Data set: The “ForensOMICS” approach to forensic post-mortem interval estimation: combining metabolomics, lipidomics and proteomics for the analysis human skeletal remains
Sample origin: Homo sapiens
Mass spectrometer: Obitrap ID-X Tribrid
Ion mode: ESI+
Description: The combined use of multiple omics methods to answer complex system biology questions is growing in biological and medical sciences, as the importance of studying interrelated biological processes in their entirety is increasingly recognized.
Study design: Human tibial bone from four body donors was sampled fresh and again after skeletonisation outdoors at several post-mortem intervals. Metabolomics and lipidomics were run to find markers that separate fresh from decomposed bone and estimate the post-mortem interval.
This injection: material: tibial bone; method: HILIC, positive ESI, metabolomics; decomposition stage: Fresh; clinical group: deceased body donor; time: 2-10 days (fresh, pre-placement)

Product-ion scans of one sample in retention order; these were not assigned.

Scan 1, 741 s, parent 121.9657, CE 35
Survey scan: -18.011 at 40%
Product m/z | 62.9289 | 94.0646
relative abundance | 808 | 999

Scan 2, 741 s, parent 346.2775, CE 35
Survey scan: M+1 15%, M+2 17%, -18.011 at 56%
Product m/z | 60.9996 | 75.0257 | 93.0362 | 117.0726 | 164.9195 | 204.8867 | 304.2294
relative abundance | 129 | 534 | 778 | 515 | 250 | 161 | 999

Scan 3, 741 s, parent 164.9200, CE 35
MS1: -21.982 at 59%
Product m/z | 57.5848 | 59.0489 | 59.2358 | 63.4471 | 70.6229 | 74.4965 | 91.7340 | 122.1685 | 164.9200
relative abundance | 647 | 675 | 575 | 606 | 842 | 666 | 653 | 699 | 999

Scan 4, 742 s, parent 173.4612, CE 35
Product m/z | 54.3533 | 54.7761 | 57.6982 | 57.9416 | 61.1300 | 89.8362 | 140.7565 | 163.2342 | 167.9070 | 173.4624
relative abundance | 359 | 323 | 372 | 316 | 352 | 325 | 337 | 331 | 349 | 999

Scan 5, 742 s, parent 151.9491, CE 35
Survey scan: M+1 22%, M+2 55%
Product m/z | 53.0016 | 57.8433 | 67.4381 | 80.0491 | 82.3767 | 83.7953 | 89.2423 | 91.3652 | 93.1675 | 95.1972 | 97.6604 | 119.3361 | 121.4066
relative abundance | 590 | 623 | 570 | 999 | 786 | 659 | 603 | 615 | 606 | 609 | 561 | 703 | 619

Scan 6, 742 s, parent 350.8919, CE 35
Product m/z | 66.1300 | 77.6189 | 89.8033 | 97.3838 | 98.4475 | 123.2484 | 147.3374 | 147.3466 | 147.3551 | 147.3647 | 147.3739 | 147.3836 | 147.3923 | 173.4621 | 200.9959 | 218.0296
relative abundance | 499 | 412 | 483 | 429 | 493 | 520 | 677 | 556 | 926 | 999 | 826 | 456 | 600 | 997 | 544 | 588

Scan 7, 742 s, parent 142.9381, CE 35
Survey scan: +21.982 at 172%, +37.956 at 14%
Product m/z | 61.0406 | 92.1240 | 92.8859 | 112.0692
relative abundance | 754 | 999 | 951 | 876

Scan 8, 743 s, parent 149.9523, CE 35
Product m/z | 58.8541 | 59.1974 | 65.9936 | 77.6366 | 81.8337 | 97.6920 | 105.9624 | 121.4136 | 139.1902
relative abundance | 455 | 615 | 426 | 480 | 473 | 473 | 999 | 516 | 474

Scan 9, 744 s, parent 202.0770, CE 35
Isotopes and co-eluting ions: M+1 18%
Product m/z | 60.8937 | 117.1011 | 150.8634 | 177.9688 | 202.0770
relative abundance | 41 | 35 | 32 | 31 | 999

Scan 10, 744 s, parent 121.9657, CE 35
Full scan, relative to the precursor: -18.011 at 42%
Product m/z | 62.9287 | 70.9302 | 80.0491 | 93.0569 | 94.0647
relative abundance | 651 | 557 | 584 | 999 | 619

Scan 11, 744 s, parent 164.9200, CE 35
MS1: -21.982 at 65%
Product m/z | 52.2261 | 52.3801 | 58.6057 | 61.0273 | 64.3883 | 69.4800 | 79.7943 | 96.1107 | 96.5524 | 130.3896 | 164.9200
relative abundance | 570 | 565 | 544 | 541 | 483 | 526 | 576 | 585 | 530 | 569 | 999

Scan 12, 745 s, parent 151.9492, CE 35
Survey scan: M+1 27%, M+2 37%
Product m/z | 50.6146 | 61.2199 | 86.4708 | 91.2261 | 105.1726 | 106.0646 | 107.9593 | 121.5563
relative abundance | 676 | 643 | 679 | 779 | 820 | 933 | 999 | 658

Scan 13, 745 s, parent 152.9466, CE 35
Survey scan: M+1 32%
Product m/z | 71.9000 | 89.9914 | 108.0439 | 151.1596
relative abundance | 906 | 752 | 999 | 855

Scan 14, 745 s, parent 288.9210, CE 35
Product m/z | 57.0696 | 90.9762 | 120.0224 | 141.1323 | 154.0505 | 171.1373 | 220.9334 | 237.9070 | 250.2347
relative abundance | 977 | 999 | 304 | 278 | 277 | 980 | 481 | 461 | 307

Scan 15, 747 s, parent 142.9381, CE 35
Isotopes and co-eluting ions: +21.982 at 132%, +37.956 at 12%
Product m/z | 56.1987 | 59.9300 | 63.7696 | 66.1609 | 70.5213 | 71.4659 | 78.5935 | 93.7054 | 137.7101
relative abundance | 703 | 999 | 711 | 837 | 712 | 950 | 827 | 790 | 857

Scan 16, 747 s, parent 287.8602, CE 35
Product m/z | 85.8957 | 100.1051 | 141.0315 | 146.0367 | 225.2585 | 232.1981 | 257.7991
relative abundance | 792 | 729 | 804 | 779 | 999 | 872 | 778

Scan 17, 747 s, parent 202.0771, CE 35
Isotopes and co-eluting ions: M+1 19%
Product m/z | 57.1379 | 57.4674 | 84.1734 | 87.1966 | 102.0905 | 105.5188 | 106.6065 | 142.4174 | 173.4574 | 202.0770
relative abundance | 36 | 31 | 37 | 36 | 52 | 36 | 35 | 37 | 130 | 999

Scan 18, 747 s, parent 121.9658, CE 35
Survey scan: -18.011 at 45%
Product m/z | 58.7689 | 60.2122 | 62.4966 | 69.2944 | 69.5199 | 74.1285 | 94.4389 | 105.8080
relative abundance | 876 | 763 | 880 | 774 | 935 | 805 | 999 | 779

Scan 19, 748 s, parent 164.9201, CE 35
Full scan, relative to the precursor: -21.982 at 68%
Product m/z | 51.1645 | 58.7225 | 61.4471 | 66.1370 | 67.2378 | 73.5086 | 92.3079 | 106.2054 | 115.3443 | 130.8624 | 145.1913 | 145.4658 | 164.9201
relative abundance | 685 | 734 | 667 | 765 | 760 | 771 | 822 | 703 | 791 | 766 | 991 | 746 | 999

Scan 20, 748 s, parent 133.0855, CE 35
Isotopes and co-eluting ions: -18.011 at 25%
Product m/z | 52.4771 | 66.7402 | 71.3384 | 71.8244 | 72.0804 | 85.9416 | 88.5566
relative abundance | 492 | 467 | 391 | 435 | 999 | 464 | 469

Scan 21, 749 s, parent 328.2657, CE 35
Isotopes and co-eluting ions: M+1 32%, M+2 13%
Product m/z | 75.0257 | 92.0425 | 93.0362 | 94.1263 | 98.9837 | 117.0725 | 133.0852 | 166.9094 | 179.0918 | 230.2726 | 266.1959 | 283.1747 | 304.2286 | 321.2019
relative abundance | 257 | 171 | 611 | 175 | 999 | 273 | 165 | 174 | 150 | 142 | 188 | 203 | 231 | 179

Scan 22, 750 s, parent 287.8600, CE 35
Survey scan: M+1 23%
Product m/z | 57.5661 | 58.7563 | 61.2141 | 67.7651 | 69.6170 | 91.4592 | 125.0630 | 125.1934 | 164.3875 | 173.4556 | 173.4643 | 183.6237 | 263.5045
relative abundance | 441 | 421 | 494 | 420 | 412 | 382 | 452 | 459 | 471 | 999 | 711 | 438 | 415

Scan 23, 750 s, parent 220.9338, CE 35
Product m/z | 66.7917 | 79.1503 | 90.9762 | 109.4282 | 110.5090 | 147.3028 | 147.3354 | 147.3430 | 147.3520 | 147.3603 | 147.3690 | 147.3766 | 173.4565 | 173.4633 | 182.1812 | 191.6017
relative abundance | 367 | 341 | 999 | 430 | 380 | 364 | 414 | 637 | 781 | 997 | 581 | 411 | 539 | 638 | 372 | 371

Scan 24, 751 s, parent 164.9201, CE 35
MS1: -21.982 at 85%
Product m/z | 53.0757 | 53.0774 | 74.0211 | 156.8809 | 164.9201
relative abundance | 429 | 463 | 336 | 379 | 999

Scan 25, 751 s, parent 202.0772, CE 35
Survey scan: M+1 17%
Product m/z | 53.6400 | 58.4083 | 63.4181 | 66.4970 | 68.8338 | 69.1726 | 77.2738 | 80.4796 | 117.0163 | 127.3991 | 173.4583 | 202.0770
relative abundance | 35 | 31 | 36 | 32 | 36 | 31 | 36 | 32 | 37 | 35 | 59 | 999

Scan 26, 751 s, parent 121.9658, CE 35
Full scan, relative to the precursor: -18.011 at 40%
Product m/z | 77.1077 | 93.0569 | 94.0648
relative abundance | 564 | 729 | 999

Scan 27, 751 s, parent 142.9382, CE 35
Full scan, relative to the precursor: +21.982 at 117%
Product m/z | 67.0103 | 71.8889 | 93.0203 | 118.9667
relative abundance | 643 | 749 | 658 | 999

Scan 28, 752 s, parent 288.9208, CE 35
Product m/z | 57.0695 | 64.9107 | 90.9761 | 171.1373 | 175.1174 | 182.8944 | 214.9272 | 237.9076 | 263.2319
relative abundance | 857 | 274 | 569 | 999 | 298 | 325 | 268 | 348 | 250

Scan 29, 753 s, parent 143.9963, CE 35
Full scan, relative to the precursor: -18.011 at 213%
Product m/z | 57.9345 | 58.0324 | 60.0205 | 63.0843 | 84.9592 | 98.0959 | 116.9714 | 117.9792
relative abundance | 501 | 324 | 309 | 391 | 586 | 806 | 999 | 491

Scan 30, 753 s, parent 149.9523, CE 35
Product m/z | 79.9271 | 97.0139 | 105.9624 | 133.1717
relative abundance | 530 | 492 | 999 | 476

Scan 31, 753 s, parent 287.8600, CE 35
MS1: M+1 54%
Product m/z | 123.0738 | 146.9705 | 160.1569 | 191.1191 | 209.8131 | 211.2282 | 259.9708
relative abundance | 904 | 872 | 834 | 906 | 919 | 989 | 999

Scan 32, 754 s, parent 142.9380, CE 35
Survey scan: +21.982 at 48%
Product m/z | 60.1348 | 65.1245 | 77.9404 | 115.5625
relative abundance | 887 | 999 | 853 | 850

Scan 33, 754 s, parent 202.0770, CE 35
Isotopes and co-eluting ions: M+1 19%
Product m/z | 60.9688 | 110.9518 | 123.9801 | 183.1215 | 202.0770
relative abundance | 36 | 37 | 35 | 35 | 999

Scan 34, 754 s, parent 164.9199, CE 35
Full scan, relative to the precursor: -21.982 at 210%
Product m/z | 50.4230 | 53.6033 | 54.2173 | 79.8630 | 85.6158 | 93.5332 | 112.1750 | 113.7129 | 147.3358 | 147.3437 | 147.3530 | 147.3608 | 147.3694 | 147.3783 | 147.3875 | 155.4145
relative abundance | 562 | 400 | 483 | 458 | 462 | 492 | 421 | 481 | 574 | 843 | 752 | 999 | 743 | 672 | 439 | 435

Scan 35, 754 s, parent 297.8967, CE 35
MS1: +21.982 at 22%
Product m/z | 56.9986 | 71.0857 | 87.0437 | 101.8697 | 148.8243 | 246.1788 | 260.7913
relative abundance | 454 | 481 | 999 | 444 | 446 | 483 | 477

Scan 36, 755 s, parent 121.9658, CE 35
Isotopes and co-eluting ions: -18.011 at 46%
Product m/z | 51.7741 | 54.4323 | 80.6964 | 88.4461 | 94.0645 | 98.2348 | 98.6828
relative abundance | 483 | 410 | 497 | 488 | 999 | 525 | 553

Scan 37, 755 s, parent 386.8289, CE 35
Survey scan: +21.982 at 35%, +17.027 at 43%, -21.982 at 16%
Product m/z | 62.5252 | 69.2486 | 83.8377 | 121.7716 | 147.3372 | 147.3470 | 147.3559 | 147.3654 | 147.3752 | 173.4587 | 194.6460 | 208.9044 | 223.7161 | 230.5926 | 243.8775 | 257.4749 | 379.8897
relative abundance | 219 | 184 | 193 | 197 | 206 | 272 | 483 | 363 | 295 | 378 | 194 | 999 | 195 | 214 | 201 | 199 | 260

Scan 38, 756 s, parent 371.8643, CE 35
Product m/z | 87.0319 | 133.0850 | 173.0070 | 199.9126 | 222.9244 | 247.3022 | 254.2762 | 274.8804
relative abundance | 291 | 250 | 292 | 286 | 257 | 267 | 260 | 999

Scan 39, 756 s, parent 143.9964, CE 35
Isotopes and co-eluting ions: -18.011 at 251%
Product m/z | 84.9591 | 98.0958 | 116.9712
relative abundance | 603 | 999 | 693

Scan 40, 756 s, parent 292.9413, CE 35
Product m/z | 79.9678 | 101.0593 | 108.0135 | 142.9367 | 289.3524
relative abundance | 527 | 999 | 695 | 645 | 719

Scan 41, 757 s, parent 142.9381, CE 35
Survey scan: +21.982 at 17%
Product m/z | 60.9552 | 66.0591 | 70.0648 | 83.0398 | 105.1249 | 135.0658
relative abundance | 849 | 835 | 940 | 999 | 866 | 970

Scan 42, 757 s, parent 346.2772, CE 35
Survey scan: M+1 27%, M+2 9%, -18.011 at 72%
Product m/z | 69.9154 | 75.0257 | 93.0362 | 108.1484 | 116.0522 | 117.0724 | 304.2296 | 318.8417
relative abundance | 130 | 311 | 999 | 137 | 256 | 486 | 960 | 136

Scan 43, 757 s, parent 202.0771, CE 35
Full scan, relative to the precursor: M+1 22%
Product m/z | 74.9877 | 81.0006 | 82.8822 | 146.1358 | 170.1220 | 202.0770
relative abundance | 29 | 35 | 33 | 33 | 35 | 999

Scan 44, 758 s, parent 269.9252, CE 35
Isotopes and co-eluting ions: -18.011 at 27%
Product m/z | 57.0234 | 123.9234 | 125.8944 | 139.9347 | 166.0500 | 197.0528 | 216.2043 | 257.7520
relative abundance | 981 | 872 | 999 | 832 | 788 | 979 | 939 | 980

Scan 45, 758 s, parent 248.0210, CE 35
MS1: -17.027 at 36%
Product m/z | 57.9783 | 60.9227 | 65.0270 | 95.0389 | 137.0957 | 202.8214
relative abundance | 763 | 999 | 817 | 841 | 865 | 872

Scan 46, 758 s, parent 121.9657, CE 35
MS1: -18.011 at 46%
Product m/z | 64.0648 | 93.0569 | 101.1341
relative abundance | 589 | 999 | 578

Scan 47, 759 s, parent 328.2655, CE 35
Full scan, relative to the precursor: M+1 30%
Product m/z | 75.0257 | 76.0767 | 80.1020 | 89.0592 | 93.0362 | 98.9040 | 98.9837 | 117.0726 | 187.1508 | 206.9520 | 304.2292 | 326.1756
relative abundance | 285 | 132 | 136 | 142 | 719 | 152 | 999 | 156 | 164 | 121 | 152 | 147

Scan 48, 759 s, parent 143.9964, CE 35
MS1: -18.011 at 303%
Product m/z | 51.9940 | 57.9346 | 84.9594 | 98.0961 | 100.9091
relative abundance | 255 | 325 | 287 | 999 | 320

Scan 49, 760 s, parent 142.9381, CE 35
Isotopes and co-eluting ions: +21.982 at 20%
Product m/z | 59.7106 | 60.4860 | 74.5334 | 90.9782 | 107.8217 | 140.8954
relative abundance | 887 | 746 | 895 | 929 | 770 | 999

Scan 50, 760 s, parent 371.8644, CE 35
Product m/z | 68.0583 | 155.1923 | 227.1265 | 274.8804 | 307.8162 | 331.2080
relative abundance | 313 | 319 | 429 | 999 | 319 | 309

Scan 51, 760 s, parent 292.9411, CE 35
Product m/z | 59.9785 | 75.2096 | 82.3656 | 102.0488 | 109.6143 | 147.3468 | 147.3552 | 147.3650 | 147.3733 | 173.4607 | 188.7482
relative abundance | 439 | 516 | 405 | 474 | 411 | 964 | 999 | 745 | 549 | 907 | 435
